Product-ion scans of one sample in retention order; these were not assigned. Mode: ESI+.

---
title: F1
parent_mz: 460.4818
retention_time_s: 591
mz_values: [443.240,442.235,441.135,363.147,362.211,361.181,345.260,344.150,343.169,317.155]
intensity_values: [12,10,15,414,187,1000,13,45,253,18]

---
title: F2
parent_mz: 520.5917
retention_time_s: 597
mz_values: [504.323,503.278,502.305,365.242,184.038]
intensity_values: [42,299,1000,12,262]

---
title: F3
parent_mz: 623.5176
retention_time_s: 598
mz_values: [621.367,607.321,607.064,606.306,605.245,604.937,604.276,604.014,603.459,594.346,593.352,592.302,587.277,586.244,576.171,569.341,569.156,564.223,558.773,552.243,552.038,551.231,495.254,477.297,474.690,469.113,424.172,423.211,420.264,419.160,369.087,351.131,349.163,299.072,295.072,192.962]
intensity_values: [333,163,110,1000,305,108,267,183,80,161,116,178,107,106,119,120,401,150,106,85,94,560,337,200,80,472,128,619,91,502,398,122,939,119,146,81]

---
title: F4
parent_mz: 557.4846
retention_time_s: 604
mz_values: [541.269,540.466,539.462,522.465,521.426,520.623,511.961,504.656,504.377,503.421,485.394,455.248,445.251,441.152,431.401,430.782,430.522,429.336,405.301,404.367,403.348,400.334,386.215,382.294,381.231,367.288,299.168,293.261,281.174,280.229,280.119,279.188,262.137,261.159,243.179,177.133]
intensity_values: [40,197,449,117,397,45,30,30,44,44,31,38,55,28,54,42,30,47,57,100,494,30,37,52,31,33,35,32,33,38,114,1000,43,222,270,28]

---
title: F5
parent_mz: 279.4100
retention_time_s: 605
mz_values: [262.167,261.181,244.165,243.179,223.173,220.190,219.170,215.163,209.222,201.066,195.087,187.141,181.050,179.085,177.112,173.140,167.075,165.131,164.209,163.111,161.144,159.086,153.110,151.132,149.037,147.101,145.064,137.089,135.132,131.064,123.143,121.103,119.071,111.097,109.112,107.068]
intensity_values: [131,754,141,1000,72,40,262,48,65,57,131,105,97,46,125,85,216,59,43,112,50,81,115,128,156,154,129,116,243,93,96,153,50,61,72,60]

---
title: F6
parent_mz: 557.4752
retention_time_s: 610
mz_values: [541.410,540.974,540.440,540.177,539.326,539.022,538.403,526.172,524.924,522.444,521.417,513.180,460.240,444.292,443.202,442.230,427.146,423.250,416.329,414.289,411.239,409.309,403.393,377.389,361.158,353.189,343.234,327.120,315.224,295.175,280.105,279.223,277.201,261.163,243.144,239.180]
intensity_values: [49,24,58,44,266,65,88,24,23,36,151,24,1000,23,26,68,29,23,33,200,26,40,151,21,405,279,134,47,602,20,28,338,38,94,83,26]

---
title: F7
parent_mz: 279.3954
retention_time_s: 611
mz_values: [262.134,261.194,260.187,259.162,243.176,241.165,231.166,221.100,219.239,217.151,209.136,207.122,195.142,187.155,185.140,181.106,179.135,177.163,175.116,173.153,167.099,165.157,163.144,161.159,159.104,153.065,149.116,147.134,137.093,135.111,133.171,131.096,121.131,119.108,109.125,105.082]
intensity_values: [130,1000,103,591,949,408,165,144,413,213,122,171,133,132,99,229,143,275,227,183,281,158,380,335,114,146,517,243,116,313,103,158,228,188,135,110]

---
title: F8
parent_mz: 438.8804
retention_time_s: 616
mz_values: [422.256,421.253,420.241,404.175,403.229,402.299,402.096,394.269,393.288,392.244,376.276,375.266,374.276,323.246,321.221,305.180,304.314,303.177,297.072,295.208,293.198,287.139,285.126,277.109,275.206,255.079,254.086,251.081,241.231,236.076,233.094,226.165,215.073,207.197,173.068,137.074]
intensity_values: [559,287,1000,25,16,14,22,183,19,98,72,47,248,34,17,19,14,67,13,183,32,60,58,48,15,21,142,21,18,37,14,16,16,13,12,15]

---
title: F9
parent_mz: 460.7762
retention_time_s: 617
mz_values: [444.237,443.242,442.298,434.218,416.315,400.281,368.303,364.175,363.192,362.143,361.171,360.143,349.124,345.213,344.250,343.160,317.176,315.183,305.048]
intensity_values: [60,12,11,17,24,82,10,24,1000,199,795,15,51,60,38,64,30,13,19]

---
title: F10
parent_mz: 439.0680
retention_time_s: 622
mz_values: [423.374,422.262,421.258,420.272,402.213,395.303,394.273,393.265,392.270,376.245,375.342,374.215,365.197,355.272,341.192,327.184,324.366,323.177,305.161,304.887,303.129,300.104,295.196,294.750,293.178,287.233,285.142,283.084,277.252,267.228,255.110,254.090,241.136,236.062,226.004,203.175]
intensity_values: [14,680,147,446,36,13,1000,48,115,58,78,186,16,12,29,14,11,98,62,15,19,25,588,11,41,11,20,12,117,19,21,158,12,26,14,15]

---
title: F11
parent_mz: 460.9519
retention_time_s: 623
mz_values: [454.366,445.376,445.123,444.228,442.367,442.081,441.258,426.196,423.232,418.174,416.262,400.246,383.196,364.184,363.205,362.201,361.176,359.149,349.102,346.254,345.154,344.181,343.140,335.149,331.182,324.352,320.241,317.148,316.339,316.116,315.225,306.023,305.103,299.143,261.085,249.116]
intensity_values: [16,12,21,125,25,16,62,20,18,14,54,92,18,75,1000,202,526,17,26,33,81,40,66,14,12,15,14,73,11,14,36,21,55,25,16,12]

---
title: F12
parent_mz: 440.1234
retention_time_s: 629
mz_values: [423.264,422.277,421.276,420.238,403.242,402.262,395.288,394.300,393.956,393.292,392.284,376.239,375.294,374.283,364.385,356.388,323.257,305.203,303.197,301.120,300.150,299.174,298.190,296.224,295.211,293.199,282.067,277.191,276.235,275.183,256.115,255.167,254.143,236.127,226.181,181.159]
intensity_values: [87,380,345,1000,33,76,69,214,16,110,469,52,151,662,15,33,31,25,30,16,49,24,19,36,155,57,48,50,16,31,28,74,544,79,28,24]

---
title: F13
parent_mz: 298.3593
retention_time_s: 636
mz_values: [282.116,280.786,280.048,279.268,279.114,278.246,278.085,277.087,265.084,260.178,259.272,250.146,245.241,243.178,221.897,204.991,198.021,187.116,182.148,180.975,180.030,177.053,173.116,171.084,168.115,152.977,151.022,145.098,135.116,107.019]
intensity_values: [30,47,1000,104,186,298,771,131,113,69,39,21,79,101,32,50,61,25,92,69,756,64,22,41,39,23,77,77,43,61]

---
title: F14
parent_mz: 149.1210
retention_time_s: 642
mz_values: [147.459,130.865,128.894,117.049]
intensity_values: [1000,306,49,516]

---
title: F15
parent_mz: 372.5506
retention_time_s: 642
mz_values: [368.709,356.160,355.331,354.894,354.304,353.280,352.804,347.740,337.022,336.254,335.255,316.366,313.227,312.209,310.264,308.255,306.366,301.278,300.249,299.803,296.339,283.321,283.081,282.222,281.891,275.001,266.265,265.280,252.240,240.305,239.117,139.082,137.169,135.042,117.074,116.119]
intensity_values: [24,37,86,71,368,42,15,11,26,96,42,15,33,11,47,19,11,240,1000,14,13,145,76,386,32,15,11,49,13,11,19,29,19,14,82,720]

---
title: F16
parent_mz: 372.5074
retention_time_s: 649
mz_values: [365.366,359.900,358.971,356.205,355.377,354.278,353.314,343.334,341.097,338.357,336.117,335.177,332.022,326.131,310.279,300.808,300.241,298.159,296.742,296.272,284.202,283.276,282.224,277.145,275.209,260.209,257.240,252.112,237.178,219.178,217.138,175.151,150.991,116.143]
intensity_values: [35,40,52,39,92,284,113,38,39,45,100,60,28,60,143,26,628,38,27,26,55,1000,81,29,27,30,28,26,58,40,26,58,40,338]

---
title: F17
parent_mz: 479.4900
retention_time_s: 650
mz_values: [463.294,462.308,461.946,461.282,460.334,448.338,446.305,434.098,431.856,424.991,421.173,419.170,383.303,382.182,379.199,377.412,372.029,365.084,363.096,348.117,339.269,336.209,323.115,318.174,317.196,307.122,295.057,274.991,262.210,240.084,239.024,237.991,224.837,195.079,185.088,167.022]
intensity_values: [253,429,58,1000,243,62,61,139,78,52,236,80,50,241,111,53,68,69,117,53,181,151,115,102,123,127,52,51,48,59,49,72,47,89,62,51]

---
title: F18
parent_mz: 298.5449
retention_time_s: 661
mz_values: [281.035,280.755,280.010,279.239,271.116,270.176,268.714,262.053,261.173,252.116,235.266,234.084,233.115,232.209,231.116,229.990,227.177,191.084,183.021,182.124,181.047,179.973,163.083,157.053,155.928,153.038,120.022]
intensity_values: [89,255,1000,956,16,40,23,47,87,43,133,30,57,39,77,40,11,15,39,172,41,607,11,30,38,36,35]

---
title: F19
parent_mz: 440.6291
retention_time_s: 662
mz_values: [424.291,423.291,422.263,421.237,417.126,416.023,413.190,404.273,396.279,395.290,394.285,393.191,377.293,376.239,369.022,357.175,323.178,316.304,315.134,314.686,305.258,296.174,295.186,287.184,281.109,278.220,277.172,271.040,259.148,254.054,241.172,209.166,208.961,165.083,133.050,129.032]
intensity_values: [28,289,1000,45,11,11,19,33,11,15,54,15,31,50,13,12,32,13,172,11,20,15,43,36,16,14,27,11,14,15,25,17,17,11,20,12]

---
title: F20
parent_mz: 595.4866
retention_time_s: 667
mz_values: [587.741,579.348,578.240,576.089,571.167,568.351,552.867,534.398,523.273,510.179,509.234,507.486,506.928,496.741,494.678,470.146,469.192,468.054,460.387,448.214,435.305,426.147,408.301,390.147,377.334,365.156,346.993,331.177,320.272,317.199,283.089,272.178,268.241,243.104,227.053,200.085]
intensity_values: [133,302,171,223,228,120,134,122,238,264,1000,119,114,188,142,218,887,147,289,120,145,127,132,125,125,193,166,131,136,382,141,189,158,128,114,123]

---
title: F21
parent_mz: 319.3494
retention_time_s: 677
mz_values: [317.267,305.115,301.191,300.147,299.329,297.931,290.111,289.303,274.022,263.117,261.271,257.161,239.147,212.022,205.106,191.084,173.084]
intensity_values: [226,144,758,643,686,151,1000,185,185,214,186,156,156,162,300,152,259]

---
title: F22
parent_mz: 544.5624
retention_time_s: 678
mz_values: [529.335,527.293,526.215,525.243,508.296,507.194,501.181,488.241,487.332,485.293,481.294,472.271,412.272,411.287,394.269,393.334,379.410,378.304,377.298,375.259,351.225,309.116,296.159,287.074,286.209,269.741,269.199,251.166,239.113,233.184,197.130,183.137,175.089,173.040,170.983,163.041]
intensity_values: [60,91,79,99,49,31,75,34,41,45,30,43,36,204,92,308,70,221,1000,35,59,30,34,50,36,36,40,56,34,35,45,46,103,48,50,32]

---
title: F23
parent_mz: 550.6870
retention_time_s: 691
mz_values: [541.423,534.406,534.167,533.383,532.353,531.217,529.246,517.924,505.125,491.339,486.323,476.229,463.306,462.243,461.241,448.252,447.246,446.380,445.297,423.232,407.094,406.226,405.223,404.286,403.147,393.176,392.346,391.130,335.170,317.237,295.030,271.960,239.018,238.081,237.033,236.070]
intensity_values: [57,56,74,104,177,120,48,57,55,68,48,70,96,84,194,62,62,83,119,58,48,54,68,59,83,80,61,57,176,148,97,68,49,65,132,1000]

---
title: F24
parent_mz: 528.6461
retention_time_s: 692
mz_values: [520.234,519.288,517.725,512.356,511.350,510.357,509.256,494.346,493.206,491.217,487.327,483.319,482.318,482.023,473.246,470.305,469.285,461.219,460.211,444.152,440.124,430.012,429.149,395.244,384.284,361.167,357.258,311.259,275.084,273.109,255.029,236.071,234.032,172.115,171.064,154.030]
intensity_values: [26,29,29,104,528,1000,127,33,26,29,24,66,22,22,24,31,50,43,156,19,25,28,29,24,41,26,38,22,30,121,34,21,57,25,45,27]

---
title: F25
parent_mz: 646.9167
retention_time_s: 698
mz_values: [629.159,627.118,612.361,611.262,610.320,576.353,575.344,574.334,294.104,236.103]
intensity_values: [11,17,57,40,141,47,362,1000,14,23]

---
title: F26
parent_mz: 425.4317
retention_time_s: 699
mz_values: [408.238,407.242,406.266,395.261,394.144,390.222,389.256,388.183,383.140,381.261,379.258,367.286,365.208,354.294,341.184,338.125,336.219,325.210,319.165,317.164,315.193,309.138,301.107,299.151,295.065,284.156,283.122,282.089,281.144,271.135,265.090,263.073,255.092,239.103,227.088,185.135]
intensity_values: [638,1000,502,84,75,90,220,177,61,62,126,101,731,203,63,65,66,88,121,64,68,108,312,123,193,94,153,112,207,65,151,217,80,121,86,68]

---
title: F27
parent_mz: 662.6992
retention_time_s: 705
mz_values: [655.053,644.378,643.469,643.156,633.117,624.897,588.382,563.208,562.367,551.286,550.233,549.268,535.120,495.397,495.177,481.306,481.086,477.148,467.297,450.263,449.226,419.272,367.278,367.096,355.140,354.112,338.089,337.143,336.124,305.147,267.116,244.991,236.130,222.960,218.072,196.099]
intensity_values: [24,15,17,12,15,17,13,47,14,92,249,1000,17,12,28,40,15,30,18,90,293,12,12,20,19,71,23,119,732,13,15,14,43,17,139,19]

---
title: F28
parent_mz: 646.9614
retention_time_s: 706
mz_values: [641.485,631.410,630.343,629.315,628.823,628.225,627.296,626.927,611.186,610.259,609.194,606.903,603.276,602.278,600.263,599.445,586.147,576.406,575.312,574.374,566.037,557.375,556.214,485.220,462.199,460.290,436.151,427.291,365.250,351.174,349.231,345.236,333.169,295.171,278.172,196.179]
intensity_values: [47,42,97,189,39,90,216,30,81,229,72,34,87,54,31,46,35,43,316,1000,44,51,55,41,54,51,44,49,31,47,79,36,33,37,36,33]

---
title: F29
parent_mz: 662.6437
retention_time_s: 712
mz_values: [646.370,645.427,645.143,644.436,643.386,637.244,625.458,617.328,607.208,588.451,551.289,550.265,549.258,496.230,495.185,481.303,450.273,449.202,385.266,381.094,369.246,368.167,367.199,354.144,351.091,350.253,349.178,336.991,336.140,307.149,295.126,294.248,293.199,277.224,275.145,236.056]
intensity_values: [62,109,101,305,656,102,137,86,148,85,364,276,1000,62,148,88,78,219,146,64,72,131,277,145,96,65,66,69,885,68,167,64,66,172,80,65]

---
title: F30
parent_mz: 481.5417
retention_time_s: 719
mz_values: [465.202,464.816,464.237,463.255,462.293,458.029,441.182,436.179,425.174,412.338,411.225,410.198,409.289,389.353,385.429,383.322,373.207,372.241,371.167,369.082,357.119,356.199,355.209,354.221,325.273,319.203,312.320,284.081,283.147,271.239,241.212,240.200,219.991,210.985,203.928,158.179]
intensity_values: [227,26,142,233,39,34,21,55,27,23,93,35,45,22,32,26,33,74,56,25,30,214,1000,30,30,52,50,25,299,21,77,114,28,25,46,22]

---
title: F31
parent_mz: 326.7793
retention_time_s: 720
mz_values: [325.178,321.772,310.225,309.274,308.206,307.173,297.147,294.961,284.336,280.144,272.100,269.218,268.990,267.114,261.056,257.074,247.036,227.206,222.897,219.084,215.055,214.906,199.116,196.990,187.190,186.219,184.215,173.022,109.080]
intensity_values: [11,19,55,161,73,81,10,10,13,18,15,10,15,19,15,24,17,13,15,11,10,12,10,24,111,1000,41,17,11]

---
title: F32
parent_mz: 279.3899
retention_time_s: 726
mz_values: [261.153,260.163,259.170,243.153,241.060,231.126,223.104,221.072,217.197,209.150,207.078,204.880,203.054,195.108,193.059,189.031,187.038,180.032,178.196,177.135,167.133,163.139,161.101,152.956,149.944,149.073,147.148,145.113,138.075,137.076,135.029,133.024,123.153,121.097,119.087,109.040]
intensity_values: [732,285,701,935,650,204,308,223,336,199,376,145,155,338,157,215,184,1000,127,333,297,281,142,134,217,625,215,127,139,161,179,154,261,330,149,233]

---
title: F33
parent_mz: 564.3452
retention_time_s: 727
mz_values: [562.396,548.198,547.340,546.290,545.306,544.801,544.346,541.717,534.445,519.448,518.308,517.446,506.221,505.348,463.253,459.245,457.241,448.194,447.348,437.316,431.270,420.254,419.334,418.392,409.252,391.235,389.356,370.297,335.144,317.228,277.140,267.053,265.067,251.191,236.057,221.049]
intensity_values: [434,286,868,660,676,555,518,288,325,400,321,503,258,349,590,352,299,285,306,916,386,371,1000,269,318,255,275,254,514,574,265,259,269,257,416,443]

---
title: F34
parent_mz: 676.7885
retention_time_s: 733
mz_values: [658.549,641.451,632.359,629.210,626.618,576.406,565.196,564.267,563.245,562.328,550.222,549.255,487.459,464.346,464.142,463.660,463.203,450.076,449.219,409.179,378.335,369.088,368.161,355.227,354.152,352.159,351.221,350.202,338.237,337.136,336.143,315.272,236.021,232.164,219.996,218.086]
intensity_values: [13,13,43,15,15,21,32,132,1000,14,66,401,13,23,21,25,202,13,82,14,20,37,27,14,70,16,75,354,15,179,834,16,19,50,17,98]

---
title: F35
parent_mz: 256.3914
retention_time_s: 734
mz_values: [240.116,239.132,238.153,233.804,220.147,219.190,212.959,212.147,200.159,199.175,193.928,186.148,185.004,175.053,173.048,172.158,171.083,165.053,163.147,161.022,158.990,158.138,149.099,144.147,143.176,138.866,135.029,130.115,116.111,113.022,103.080]
intensity_values: [56,63,146,114,31,139,75,112,34,33,36,149,47,47,89,218,37,107,65,62,99,479,91,39,30,43,50,253,1000,61,93]

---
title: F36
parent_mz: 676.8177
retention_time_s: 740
mz_values: [659.420,659.195,658.915,658.459,657.454,640.297,639.258,637.325,632.372,631.309,603.250,564.362,563.260,550.270,549.240,545.388,520.111,482.270,481.208,463.269,460.399,450.196,449.219,380.199,376.936,368.167,354.952,354.136,351.147,350.141,338.155,337.240,337.049,336.140,236.030,218.166]
intensity_values: [116,54,58,117,186,101,60,54,84,75,73,160,1000,119,488,90,63,78,388,488,54,63,211,103,51,95,76,122,81,389,64,65,101,821,96,71]

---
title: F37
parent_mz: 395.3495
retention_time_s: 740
mz_values: [378.302,377.287,376.326,375.233,349.196,337.238,335.210,326.232,325.178,312.185,311.210,308.277,307.242,299.190,298.189,297.191,295.201,294.229,293.208,283.193,271.194,270.189,269.170,267.159,265.206,253.170,252.173,251.139,241.133,237.152,227.057,215.130,213.158,211.147,201.108,199.174]
intensity_values: [265,948,48,67,35,60,84,53,188,225,1000,68,118,36,37,68,34,115,341,61,113,104,388,37,34,89,70,197,92,42,55,47,65,44,55,59]

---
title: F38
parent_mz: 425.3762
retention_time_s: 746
mz_values: [408.224,407.236,406.350,405.247,397.251,389.276,379.271,365.276,351.177,347.179,343.153,341.187,337.168,331.152,327.169,324.226,309.190,301.180,295.181,283.160,281.122,265.191,249.150,245.132,233.154,231.147,229.125,215.094,213.148,207.091,203.103,193.043,189.072,187.020,175.190,163.134]
intensity_values: [239,1000,29,49,65,90,41,35,31,36,26,27,59,42,37,25,35,87,27,65,28,36,41,34,26,174,45,29,38,32,33,37,116,50,36,35]

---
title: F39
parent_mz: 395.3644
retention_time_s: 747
mz_values: [378.275,377.313,376.301,376.117,362.290,361.425,349.133,337.240,335.251,334.307,334.127,325.192,312.355,312.126,311.342,311.139,307.115,300.257,295.222,294.165,293.300,279.107,276.242,269.190,268.145,255.051,251.219,241.059,237.099,227.140,215.099,209.075,194.115,165.073,133.152,128.064]
intensity_values: [118,1000,121,170,116,91,104,203,191,107,91,136,88,103,163,478,147,148,132,98,325,132,98,180,103,120,148,97,86,88,165,92,86,99,94,112]

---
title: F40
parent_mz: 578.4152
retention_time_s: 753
mz_values: [561.578,561.296,560.309,534.287,533.407,533.090,532.446,532.137,531.163,530.649,525.365,503.242,477.359,476.340,473.022,458.303,416.084,415.209,411.192,389.022,363.226,331.178,309.038,308.164,295.057,294.071,279.195,273.134,272.156,249.053,238.111,236.969,236.055,235.007,199.055,171.128]
intensity_values: [11,22,56,16,36,19,33,179,40,12,11,12,25,31,11,12,12,16,21,11,10,13,17,20,31,111,12,21,40,11,96,62,1000,10,11,23]

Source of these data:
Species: Fungi
MS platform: amaZon X
Preparation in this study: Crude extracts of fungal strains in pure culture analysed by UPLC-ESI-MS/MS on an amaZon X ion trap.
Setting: root endosphere isolate
Method: UPLC-ESI-MS/MS, amaZon X
Material: crude extract of pure fungal culture
Data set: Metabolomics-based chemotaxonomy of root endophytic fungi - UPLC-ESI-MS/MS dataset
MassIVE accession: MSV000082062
